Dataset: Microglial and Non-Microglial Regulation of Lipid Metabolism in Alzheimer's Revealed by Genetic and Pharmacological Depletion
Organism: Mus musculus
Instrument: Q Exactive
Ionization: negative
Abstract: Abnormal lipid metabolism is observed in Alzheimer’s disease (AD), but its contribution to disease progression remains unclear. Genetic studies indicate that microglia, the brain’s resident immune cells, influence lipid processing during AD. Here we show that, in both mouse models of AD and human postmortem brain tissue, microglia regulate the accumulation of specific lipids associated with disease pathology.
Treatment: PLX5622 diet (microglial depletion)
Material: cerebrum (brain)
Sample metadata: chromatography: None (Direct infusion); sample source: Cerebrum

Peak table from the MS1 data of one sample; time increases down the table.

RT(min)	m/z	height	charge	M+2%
0.44	713.229	1.1e4	-	-
0.44	574.956	1.1e4	-	-
0.44	585.235	1.1e4	-	-
0.44	587.285	1.0e4	-	-
0.44	631.385	1.0e4	-	-
0.44	615.265	1.0e4	-	-
0.44	715.225	1.0e4	-	-
0.44	687.279	9.4e3	-	-
0.44	717.169	8.8e3	-	-
0.44	693.255	8.6e3	-	-
0.44	809.320	8.5e3	-	-
0.44	667.219	8.5e3	-	-
0.44	639.317	8.0e3	-	-
0.44	613.301	7.4e3	-	-
0.45	688.369	1.2e4	-	-
0.45	844.642	1.2e4	-	-
0.45	639.256	1.1e4	-	-
0.45	794.949	1.0e4	-	-
0.45	744.953	1.0e4	-	-
0.45	573.188	9.5e3	-	-
0.45	691.259	9.5e3	-	-
0.45	717.292	8.6e3	-	-
0.45	790.937	7.6e3	-	-
0.45	856.536	7.0e3	-	-
0.46	561.188	9.0e3	-	-
0.46	872.443	6.1e3	-	-
0.47	580.962	8.8e3	-	-
0.49	690.943	1.1e4	-	-
0.49	876.934	1.1e4	-	-
0.49	771.360	8.4e3	-	-
0.49	810.944	8.1e3	-	-
0.49	968.942	7.5e3	-	-
0.49	553.255	7.0e3	-	-
0.49	710.950	6.1e3	-	-
0.50	634.324	1.0e4	-	-
0.50	770.951	9.6e3	-	-
0.52	647.364	7.4e3	-	-
0.52	809.612	7.1e3	-	-
0.53	948.479	9.6e3	-	-
0.53	590.950	8.5e3	-	-
0.54	660.551	8.3e3	-	-
0.54	934.940	6.9e3	-	-
0.58	587.369	1.1e4	-	-
0.58	745.500	1.2e4	-	-
0.60	624.951	1.2e4	-	-
0.61	684.502	1.1e4	-	-
0.63	709.941	1.2e4	-	-
0.65	837.580	1.3e4	-	-
0.65	590.949	1.2e4	-	-
0.65	770.950	1.2e4	-	-
0.68	700.482	1.0e4	-	-
0.71	690.942	1.3e4	-	-
0.73	625.942	1.2e4	-	-
0.74	643.289	1.2e4	-	-
0.74	623.526	1.1e4	-	-
0.74	570.338	7.6e3	-	-
0.75	629.489	1.2e4	-	-
0.75	644.957	1.0e4	-	-
0.75	567.533	9.5e3	-	-
0.76	659.276	1.2e4	-	-
0.76	797.545	1.1e4	-	-
0.76	910.935	1.1e4	-	-
0.76	740.425	1.0e4	-	-
0.77	601.513	1.3e4	-	-
0.77	823.579	1.2e4	-	-
0.77	633.330	1.2e4	-	-
0.77	934.939	1.1e4	-	-
0.78	590.949	1.1e4	-	-
0.78	684.502	1.1e4	-	-
0.81	777.509	1.2e4	-	-
0.82	764.007	1.3e4	-	-
0.82	889.577	1.2e4	-	-
0.82	762.519	1.1e4	-	-
0.82	710.949	1.1e4	-	-
0.83	724.367	1.1e4	-	-
0.84	692.412	1.1e4	-	-
0.88	759.937	9.5e3	-	-
0.88	659.276	8.5e3	-	-
0.90	702.541	1.2e4	-	-
0.90	702.469	1.2e4	-	-
0.90	715.000	1.1e4	-	-
0.90	571.109	1.0e4	-	-
0.90	570.304	9.4e3	-	-
0.91	640.291	1.0e4	-	-
0.92	679.466	1.1e4	-	-
0.92	655.549	1.0e4	-	-
0.92	902.600	1.0e4	-	-
0.92	709.940	1.3e4	-	-
0.92	565.517	1.2e4	-	-
0.92	605.246	1.2e4	-	-
0.92	590.949	1.1e4	-	-
0.92	564.534	1.1e4	-	-
0.92	877.588	9.4e3	-	-
0.93	667.321	1.1e4	-	-
0.93	613.385	9.9e3	-	-
0.94	820.561	1.3e4	-	-
0.94	682.475	1.2e4	-	-
0.94	758.468	1.1e4	-	-
0.94	856.927	1.1e4	-	-
0.94	871.623	1.1e4	-	-
0.94	627.557	8.8e3	-	-
0.96	580.961	1.2e4	-	-
0.99	797.545	1.3e4	-	-
0.99	893.441	1.2e4	-	-
1.00	834.619	1.3e4	-	-
1.00	740.425	1.2e4	-	-
1.00	659.536	1.2e4	-	-
1.00	781.516	1.2e4	-	-
1.00	826.549	1.1e4	-	-
1.00	868.560	9.8e3	-	-
1.00	599.319	9.4e3	-	-
1.01	823.579	1.2e4	-	-
1.01	775.530	9.8e3	-	-
1.02	711.978	1.3e4	-	-
1.02	660.386	1.1e4	-	-
1.04	908.535	1.2e4	-	-
1.04	649.406	1.2e4	-	-
1.04	850.569	1.2e4	-	-
1.06	940.827	1.2e4	-	-
1.06	917.852	9.8e3	-	-
1.06	784.509	1.3e4	-	-
1.06	667.322	1.3e4	-	-
1.06	709.941	1.2e4	-	-
1.06	629.489	1.0e4	-	-
1.07	584.354	1.3e4	-	-
1.08	557.250	1.1e4	-	-
1.10	617.330	1.2e4	-	-
1.10	599.319	9.5e3	-	-
1.11	877.587	9.8e3	-	-
1.11	625.292	8.8e3	-	-
1.14	742.382	9.8e3	-	-
1.14	590.949	9.1e3	-	-
1.15	940.826	1.2e4	-	-
1.15	580.961	1.1e4	-	-
1.15	783.477	8.7e3	-	-
1.16	853.843	1.0e4	-	-
1.17	961.935	7.6e3	-	-
1.18	793.499	1.2e4	-	-
1.19	745.500	1.1e4	-	-
1.22	894.940	1.2e4	-	-
1.22	861.231	1.1e4	-	-
1.23	601.514	1.3e4	-	-
1.23	798.482	1.1e4	-	-
1.23	845.564	1.1e4	-	-
1.24	692.529	1.2e4	-	-
1.24	823.579	1.2e4	-	-
1.24	570.339	1.1e4	-	-
1.26	740.510	1.2e4	-	-
1.26	902.600	1.2e4	-	-
1.26	605.246	1.1e4	-	-
1.26	733.413	1.2e4	-	-
1.26	599.319	1.1e4	-	-
1.27	784.440	1.1e4	-	-
1.29	802.956	1.1e4	-	-
1.29	569.308	1.0e4	-	-
1.30	587.216	1.2e4	-	-
1.31	908.534	9.7e3	-	-
1.31	853.843	8.5e3	-	-
1.32	856.928	1.2e4	-	-
1.32	659.276	1.1e4	-	-
1.32	993.925	9.1e3	-	-
1.33	847.529	9.9e3	-	-
1.33	571.109	1.2e4	-	-
1.35	590.949	1.3e4	-	-
1.37	631.345	1.3e4	-	-
1.40	711.531	1.2e4	-	-
1.40	973.548	1.1e4	-	-
1.40	804.535	9.4e3	-	-
1.40	802.956	9.3e3	-	-
1.40	801.545	1.2e4	-	-
1.40	732.480	1.2e4	-	-
1.40	986.931	1.2e4	-	-
1.41	790.936	1.2e4	-	-
1.41	580.961	1.2e4	-	-
1.41	752.847	1.0e4	-	-
1.41	937.938	9.9e3	-	-
1.45	823.579	1.1e4	-	-
1.46	657.484	1.1e4	-	-
1.47	796.985	1.2e4	-	-
1.47	893.441	1.1e4	-	-
1.47	846.526	9.6e3	-	-
1.49	971.939	9.9e3	-	-
1.51	925.923	1.2e4	-	-
1.52	721.518	1.3e4	-	-
1.52	712.439	1.2e4	-	-
1.52	624.299	1.1e4	-	-
1.53	689.393	1.1e4	-	-
1.53	752.553	1.0e4	-	-
1.53	877.588	1.0e4	-	-
1.53	809.571	9.6e3	-	-
1.55	971.765	1.3e4	-	-
1.55	937.805	1.3e4	-	-
1.55	842.502	1.3e4	-	-
1.55	860.635	1.2e4	-	-
1.55	572.498	1.1e4	-	-
1.55	784.506	1.0e4	-	-
1.56	920.940	1.3e4	-	-
1.56	801.544	1.1e4	-	-
1.56	645.448	1.1e4	-	-
1.56	868.560	9.8e3	-	-
